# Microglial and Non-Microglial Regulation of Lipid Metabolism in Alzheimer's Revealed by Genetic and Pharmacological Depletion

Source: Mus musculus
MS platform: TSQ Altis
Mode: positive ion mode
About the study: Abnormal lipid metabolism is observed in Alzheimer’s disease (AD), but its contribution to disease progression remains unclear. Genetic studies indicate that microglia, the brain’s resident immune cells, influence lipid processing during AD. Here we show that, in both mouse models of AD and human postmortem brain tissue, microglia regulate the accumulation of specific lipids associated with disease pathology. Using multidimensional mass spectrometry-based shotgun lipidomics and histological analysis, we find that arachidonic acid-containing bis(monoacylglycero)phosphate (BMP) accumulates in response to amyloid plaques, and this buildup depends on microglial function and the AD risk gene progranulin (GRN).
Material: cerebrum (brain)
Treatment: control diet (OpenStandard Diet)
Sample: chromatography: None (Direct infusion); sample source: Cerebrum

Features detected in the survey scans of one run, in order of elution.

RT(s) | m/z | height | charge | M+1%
6 | 866.2 | 1.8e5 | - | -
7 | 963.9 | 4.6e5 | - | -
7 | 732.1 | 4.1e5 | - | -
7 | 912.0 | 3.2e5 | - | -
7 | 864.9 | 3.1e5 | - | -
7 | 955.6 | 2.5e5 | - | -
7 | 729.8 | 2.3e5 | - | -
7 | 995.4 | 2.2e5 | - | -
7 | 989.4 | 2.1e5 | - | -
7 | 555.7 | 1.6e5 | - | -
8 | 868.7 | 7.0e5 | - | -
8 | 981.0 | 2.7e5 | - | -
8 | 886.3 | 2.6e5 | - | -
8 | 896.1 | 2.4e5 | - | -
8 | 826.1 | 2.1e5 | - | -
8 | 928.1 | 2.1e5 | - | -
8 | 859.1 | 1.9e5 | - | -
9 | 975.3 | 2.2e5 | - | -
9 | 919.4 | 1.9e5 | - | -
9 | 980.0 | 1.8e5 | - | -
9 | 949.2 | 1.8e5 | - | -
10 | 930.7 | 2.9e5 | - | -
10 | 506.7 | 2.3e5 | - | -
10 | 862.1 | 2.0e5 | - | -
11 | 899.9 | 3.9e5 | - | -
11 | 942.3 | 2.8e5 | - | -
11 | 923.5 | 2.6e5 | - | -
12 | 896.7 | 5.1e5 | - | -
12 | 674.1 | 4.8e5 | - | -
12 | 996.2 | 2.3e5 | - | -
12 | 869.3 | 2.0e5 | - | -
12 | 956.5 | 1.8e5 | - | -
12 | 960.2 | 1.7e5 | - | -
13 | 825.2 | 2.6e5 | - | -
13 | 894.0 | 2.3e5 | - | -
13 | 881.3 | 2.2e5 | - | -
13 | 903.3 | 2.2e5 | 1 | 78
13 | 925.0 | 2.0e5 | - | -
14 | 850.8 | 3.4e5 | - | -
14 | 607.1 | 3.4e5 | - | -
14 | 901.1 | 2.2e5 | - | -
15 | 623.2 | 1.1e6 | - | -
15 | 911.6 | 6.9e5 | - | -
15 | 895.4 | 2.5e5 | - | -
15 | 686.7 | 2.4e5 | - | -
15 | 951.5 | 2.0e5 | - | -
15 | 726.8 | 1.5e5 | - | -
16 | 889.8 | 3.1e5 | - | -
16 | 935.8 | 2.4e5 | - | -
16 | 984.4 | 2.3e5 | - | -
16 | 881.7 | 2.3e5 | - | -
16 | 905.9 | 2.0e5 | - | -
16 | 960.6 | 1.8e5 | - | -
17 | 879.6 | 3.8e5 | 1 | 63
18 | 995.8 | 3.0e5 | - | -
18 | 971.2 | 2.7e5 | - | -
18 | 997.6 | 2.6e5 | - | -
18 | 964.6 | 2.5e5 | - | -
18 | 891.3 | 1.5e5 | - | -
19 | 993.7 | 3.2e5 | 1 | 69
19 | 542.9 | 2.7e5 | - | -
19 | 886.4 | 2.5e5 | 1 | 83
19 | 972.6 | 2.5e5 | - | -
19 | 977.6 | 2.3e5 | - | -
19 | 911.3 | 1.6e5 | - | -
20 | 595.4 | 1.8e6 | - | -
20 | 811.7 | 5.2e5 | - | -
20 | 690.6 | 4.9e5 | - | -
20 | 609.1 | 2.5e5 | - | -
20 | 628.6 | 2.4e5 | - | -
20 | 638.9 | 2.3e5 | - | -
20 | 982.7 | 2.1e5 | - | -
21 | 893.7 | 6.6e5 | - | -
21 | 976.9 | 2.2e5 | - | -
21 | 968.1 | 2.1e5 | - | -
22 | 827.0 | 2.2e5 | - | -
22 | 959.0 | 1.8e5 | - | -
22 | 890.4 | 1.8e5 | - | -
23 | 553.7 | 2.4e5 | - | -
23 | 973.0 | 2.0e5 | - | -
23 | 668.1 | 2.0e5 | - | -
24 | 892.2 | 2.3e5 | - | -
25 | 982.2 | 2.0e5 | - | -
25 | 968.9 | 1.9e5 | - | -
26 | 720.6 | 4.7e5 | - | -
27 | 910.7 | 4.9e5 | - | -
27 | 706.5 | 3.8e5 | - | -
27 | 534.2 | 2.8e5 | - | -
27 | 872.6 | 2.7e5 | - | -
27 | 922.9 | 2.1e5 | - | -
27 | 984.0 | 2.1e5 | - | -
27 | 937.9 | 2.0e5 | - | -
28 | 901.8 | 6.8e5 | - | -
28 | 942.0 | 4.4e5 | - | -
28 | 500.4 | 4.3e5 | - | -
28 | 979.3 | 3.4e5 | - | -
28 | 927.6 | 2.8e5 | - | -
28 | 993.1 | 2.2e5 | 1 | 88
28 | 951.0 | 2.1e5 | - | -
29 | 907.1 | 3.6e5 | 1 | 80
29 | 828.1 | 3.0e5 | - | -
29 | 686.1 | 2.4e5 | - | -
29 | 894.2 | 2.1e5 | - | -
30 | 525.9 | 3.6e5 | - | -
30 | 644.7 | 2.8e5 | - | -
30 | 639.9 | 2.3e5 | - | -
30 | 591.1 | 2.3e5 | - | -
30 | 982.7 | 2.2e5 | - | -
30 | 905.9 | 2.1e5 | - | -
30 | 656.8 | 1.6e5 | - | -
31 | 626.2 | 5.0e5 | - | -
31 | 539.3 | 3.4e5 | - | -
31 | 952.1 | 2.1e5 | - | -
31 | 918.1 | 2.0e5 | - | -
31 | 878.2 | 1.4e5 | - | -
32 | 641.5 | 7.1e5 | - | -
32 | 975.8 | 4.7e5 | - | -
32 | 579.0 | 3.6e5 | - | -
32 | 871.9 | 2.6e5 | - | -
32 | 937.5 | 2.4e5 | - | -
32 | 863.1 | 2.3e5 | - | -
32 | 957.1 | 2.0e5 | - | -
33 | 889.4 | 3.1e5 | - | -
33 | 889.8 | 2.8e5 | - | -
33 | 991.9 | 2.3e5 | - | -
33 | 861.1 | 1.7e5 | - | -
34 | 923.8 | 5.1e5 | - | -
34 | 865.6 | 3.1e5 | - | -
34 | 969.4 | 2.7e5 | - | -
34 | 959.7 | 2.4e5 | - | -
34 | 988.3 | 2.2e5 | - | -
34 | 961.0 | 2.2e5 | - | -
34 | 650.6 | 2.1e5 | - | -
34 | 976.5 | 2.0e5 | - | -
34 | 983.6 | 1.9e5 | - | -
34 | 852.1 | 1.9e5 | - | -
35 | 869.7 | 7.6e5 | 1 | 38
35 | 536.4 | 3.2e5 | - | -
35 | 623.6 | 3.1e5 | - | -
35 | 940.4 | 2.5e5 | - | -
35 | 935.7 | 2.3e5 | - | -
36 | 521.3 | 5.7e5 | - | -
36 | 731.8 | 4.2e5 | - | -
36 | 883.5 | 2.9e5 | - | -
36 | 928.0 | 2.5e5 | - | -
36 | 962.4 | 2.1e5 | - | -
36 | 967.0 | 2.0e5 | - | -
36 | 592.1 | 1.9e5 | - | -
36 | 642.0 | 1.6e5 | - | -
37 | 534.4 | 3.4e5 | - | -
37 | 665.1 | 2.6e5 | - | -
37 | 973.4 | 1.6e5 | - | -
38 | 593.0 | 3.7e5 | - | -
38 | 911.2 | 1.9e5 | - | -
38 | 938.0 | 1.9e5 | - | -
38 | 885.1 | 1.9e5 | - | -
39 | 566.4 | 2.2e6 | - | -
39 | 897.8 | 7.0e5 | - | -
39 | 685.3 | 3.6e5 | - | -
39 | 970.8 | 3.6e5 | - | -
39 | 911.6 | 3.3e5 | - | -
39 | 637.4 | 2.9e5 | - | -
39 | 908.9 | 2.1e5 | - | -
40 | 672.8 | 4.8e5 | - | -
40 | 994.5 | 2.5e5 | 1 | 88
40 | 979.8 | 2.3e5 | - | -
40 | 920.4 | 2.0e5 | - | -
40 | 949.2 | 1.6e5 | - | -
41 | 942.0 | 4.6e5 | - | -
41 | 928.5 | 3.0e5 | - | -
41 | 913.1 | 2.8e5 | - | -
41 | 992.3 | 2.4e5 | - | -
41 | 960.5 | 2.1e5 | - | -
41 | 881.0 | 2.0e5 | - | -
42 | 625.0 | 5.6e5 | - | -
42 | 532.1 | 2.8e5 | - | -
42 | 668.6 | 2.5e5 | - | -
42 | 901.0 | 2.5e5 | - | -
42 | 540.6 | 2.5e5 | - | -
42 | 824.2 | 2.4e5 | - | -
42 | 980.6 | 2.4e5 | - | -
42 | 998.5 | 2.1e5 | - | -
42 | 966.2 | 1.9e5 | - | -
42 | 977.0 | 1.7e5 | - | -
43 | 727.9 | 3.5e5 | - | -
44 | 687.3 | 4.7e5 | - | -
44 | 719.3 | 4.0e5 | - | -
44 | 825.5 | 3.4e5 | - | -
44 | 690.7 | 3.2e5 | - | -
44 | 610.8 | 2.6e5 | - | -
44 | 896.9 | 2.3e5 | - | -
44 | 888.2 | 2.2e5 | - | -
44 | 651.9 | 2.2e5 | - | -
44 | 906.0 | 1.9e5 | - | -
45 | 882.7 | 5.2e5 | - | -
45 | 884.1 | 2.9e5 | - | -
45 | 953.0 | 2.3e5 | - | -
45 | 639.8 | 2.1e5 | - | -
45 | 862.2 | 1.8e5 | - | -
45 | 877.1 | 1.7e5 | - | -
46 | 930.9 | 4.3e5 | - | -
46 | 846.4 | 3.0e5 | - | -
46 | 903.3 | 2.3e5 | - | -
46 | 963.6 | 2.2e5 | - | -
47 | 965.7 | 5.1e5 | - | -
47 | 965.1 | 2.9e5 | - | -
47 | 509.6 | 2.0e5 | - | -
48 | 563.6 | 3.1e5 | - | -
48 | 666.2 | 1.9e5 | - | -
48 | 875.1 | 1.8e5 | - | -
49 | 643.3 | 5.2e5 | - | -
49 | 643.7 | 4.2e5 | - | -
49 | 970.9 | 2.9e5 | - | -
49 | 672.7 | 2.6e5 | - | -
49 | 937.5 | 2.1e5 | - | -
49 | 867.3 | 2.1e5 | - | -
49 | 919.0 | 1.7e5 | - | -
49 | 950.2 | 1.6e5 | - | -
50 | 961.8 | 3.8e5 | 1 | 73
50 | 591.3 | 2.7e5 | - | -
50 | 891.8 | 2.4e5 | - | -
51 | 897.4 | 3.2e5 | - | -
51 | 955.9 | 3.1e5 | - | -
51 | 961.4 | 2.7e5 | - | -
51 | 926.2 | 2.6e5 | - | -
51 | 953.8 | 2.6e5 | - | -
51 | 880.7 | 2.4e5 | - | -
51 | 893.4 | 2.4e5 | - | -
51 | 958.4 | 2.1e5 | - | -
52 | 911.8 | 5.7e5 | 1 | 73
52 | 559.0 | 4.6e5 | - | -
52 | 749.1 | 4.4e5 | - | -
52 | 566.7 | 4.2e5 | - | -
52 | 673.9 | 4.2e5 | - | -
52 | 928.0 | 3.5e5 | - | -
52 | 898.8 | 3.4e5 | - | -
52 | 667.4 | 3.4e5 | - | -
52 | 886.9 | 3.3e5 | - | -
52 | 712.3 | 3.0e5 | - | -
52 | 698.6 | 2.9e5 | - | -
52 | 869.4 | 2.8e5 | - | -
52 | 920.8 | 2.5e5 | - | -
52 | 881.4 | 2.5e5 | - | -
52 | 966.6 | 2.4e5 | - | -
52 | 665.8 | 2.4e5 | - | -
52 | 932.7 | 2.4e5 | - | -
52 | 993.7 | 2.1e5 | - | -
52 | 979.2 | 2.0e5 | - | -
52 | 935.8 | 2.0e5 | - | -
52 | 906.3 | 1.9e5 | - | -
52 | 922.1 | 1.8e5 | - | -
53 | 916.8 | 5.5e5 | - | -
53 | 556.4 | 2.5e5 | - | -
53 | 968.7 | 2.3e5 | - | -
54 | 827.6 | 1.1e6 | - | -
54 | 655.4 | 5.3e5 | - | -
54 | 523.2 | 3.9e5 | - | -
54 | 538.3 | 3.5e5 | - | -
54 | 593.1 | 3.2e5 | - | -
54 | 925.9 | 2.9e5 | 1 | 81
54 | 981.6 | 2.5e5 | - | -
54 | 984.4 | 2.4e5 | - | -
54 | 909.7 | 2.4e5 | - | -
54 | 853.0 | 2.4e5 | - | -
54 | 975.3 | 2.2e5 | - | -
54 | 923.4 | 2.2e5 | - | -
54 | 935.2 | 2.1e5 | - | -
54 | 963.2 | 2.1e5 | - | -
54 | 950.6 | 1.7e5 | - | -
54 | 640.1 | 1.7e5 | - | -
55 | 929.8 | 1.1e6 | - | -
55 | 608.6 | 3.6e5 | - | -
55 | 939.8 | 2.9e5 | - | -
55 | 928.9 | 2.8e5 | - | -
55 | 968.1 | 2.7e5 | - | -
55 | 554.6 | 2.6e5 | - | -
55 | 955.5 | 2.5e5 | - | -
55 | 618.9 | 2.5e5 | - | -
55 | 623.8 | 2.5e5 | - | -
55 | 905.7 | 2.4e5 | - | -
55 | 994.1 | 2.3e5 | - | -
55 | 967.1 | 1.9e5 | - | -
55 | 980.3 | 1.9e5 | - | -
55 | 931.3 | 1.5e5 | - | -
56 | 507.3 | 5.0e5 | - | -
56 | 856.9 | 4.3e5 | - | -
56 | 657.9 | 2.8e5 | - | -
56 | 890.6 | 2.3e5 | - | -
56 | 959.8 | 2.3e5 | - | -
56 | 909.1 | 2.2e5 | - | -
56 | 686.2 | 2.2e5 | - | -
56 | 949.1 | 2.1e5 | - | -
56 | 978.3 | 2.1e5 | - | -
57 | 700.5 | 1.3e6 | - | -
57 | 553.3 | 9.4e5 | 1 | 43
57 | 828.0 | 4.4e5 | - | -
57 | 902.0 | 3.5e5 | - | -
57 | 870.6 | 2.4e5 | - | -
57 | 713.2 | 2.2e5 | - | -
57 | 620.9 | 2.0e5 | - | -
57 | 593.7 | 1.6e5 | - | -
57 | 867.2 | 1.5e5 | - | -
58 | 875.7 | 3.7e5 | - | -
58 | 888.4 | 2.2e5 | - | -
59 | 707.4 | 1.0e6 | - | -
59 | 998.9 | 3.4e5 | - | -
59 | 904.0 | 3.2e5 | - | -
59 | 920.0 | 2.4e5 | - | -
59 | 885.0 | 2.2e5 | - | -
59 | 955.0 | 2.2e5 | - | -
59 | 983.0 | 2.1e5 | - | -
59 | 892.3 | 2.1e5 | - | -
59 | 941.1 | 2.1e5 | - | -
59 | 976.0 | 1.8e5 | - | -
60 | 613.7 | 3.4e5 | - | -
60 | 969.1 | 3.3e5 | - | -
60 | 961.8 | 2.6e5 | - | -
60 | 826.2 | 2.5e5 | - | -
60 | 996.5 | 2.5e5 | - | -
60 | 952.0 | 2.4e5 | - | -
60 | 923.1 | 2.3e5 | - | -
60 | 937.0 | 2.1e5 | 1 | 75
302 | 864.7 | 5.7e5 | - | -
302 | 656.2 | 3.5e5 | - | -
302 | 939.1 | 2.6e5 | - | -
302 | 863.9 | 2.6e5 | - | -
302 | 971.4 | 1.8e5 | - | -
303 | 958.8 | 2.9e5 | - | -
303 | 936.1 | 1.7e5 | - | -
304 | 991.7 | 3.7e5 | - | -
304 | 990.7 | 2.7e5 | - | -
305 | 919.3 | 2.3e5 | - | -
305 | 996.2 | 2.1e5 | - | -
305 | 712.8 | 1.8e5 | - | -
305 | 641.1 | 2.2e5 | - | -
305 | 883.4 | 2.1e5 | - | -
305 | 908.0 | 1.6e5 | - | -
306 | 878.2 | 3.2e5 | - | -
306 | 911.4 | 2.2e5 | - | -
306 | 964.1 | 1.7e5 | - | -
307 | 983.7 | 4.1e5 | 1 | 99
307 | 677.1 | 3.9e5 | - | -
307 | 891.7 | 2.3e5 | - | -
307 | 950.4 | 1.6e5 | - | -
308 | 912.8 | 4.8e5 | - | -
308 | 706.4 | 1.9e5 | - | -
308 | 964.5 | 1.7e5 | - | -
309 | 703.3 | 6.7e5 | - | -
309 | 990.4 | 3.5e5 | - | -
309 | 989.6 | 3.1e5 | - | -
309 | 935.6 | 4.5e5 | 1 | 48
309 | 663.2 | 3.2e5 | - | -
309 | 651.3 | 3.0e5 | - | -
309 | 939.0 | 1.6e5 | - | -
310 | 862.6 | 5.3e5 | 1 | 56
310 | 865.9 | 3.1e5 | - | -
310 | 981.9 | 2.6e5 | - | -
310 | 941.5 | 2.4e5 | - | -
310 | 918.0 | 2.4e5 | 1 | 80
310 | 637.8 | 2.2e5 | - | -
310 | 988.0 | 2.0e5 | - | -
310 | 891.1 | 1.8e5 | - | -
310 | 923.5 | 1.8e5 | - | -
311 | 642.6 | 3.5e5 | - | -
311 | 610.6 | 1.9e5 | - | -
311 | 927.0 | 1.7e5 | - | -
311 | 979.2 | 1.6e5 | - | -
312 | 971.0 | 4.8e5 | - | -
312 | 828.4 | 3.0e5 | - | -
312 | 655.5 | 2.9e5 | - | -
312 | 705.8 | 2.0e5 | - | -
312 | 912.2 | 1.9e5 | - | -
312 | 960.3 | 1.5e5 | - | -
313 | 892.7 | 5.2e5 | - | -
313 | 992.6 | 3.3e5 | - | -
313 | 954.0 | 2.3e5 | - | -
313 | 966.5 | 2.3e5 | 1 | 72
313 | 865.2 | 1.4e5 | - | -
313 | 747.3 | 3.9e5 | - | -
313 | 749.3 | 3.9e5 | - | -
313 | 624.7 | 3.3e5 | - | -
313 | 934.8 | 2.7e5 | - | -
313 | 942.1 | 2.1e5 | - | -
313 | 702.9 | 2.1e5 | - | -
313 | 638.2 | 2.0e5 | - | -
314 | 928.1 | 2.1e5 | 1 | 93
314 | 872.3 | 2.1e5 | - | -
315 | 672.6 | 6.3e5 | - | -
315 | 637.4 | 2.8e5 | - | -
315 | 972.9 | 2.6e5 | - | -
315 | 939.6 | 2.4e5 | - | -
315 | 862.1 | 2.4e5 | - | -
315 | 664.9 | 2.0e5 | - | -
315 | 997.2 | 2.0e5 | - | -
315 | 932.1 | 1.8e5 | - | -
315 | 607.8 | 1.5e5 | - | -
316 | 827.3 | 4.0e5 | - | -
316 | 964.8 | 2.8e5 | - | -
316 | 655.8 | 2.3e5 | - | -
316 | 910.2 | 1.6e5 | - | -
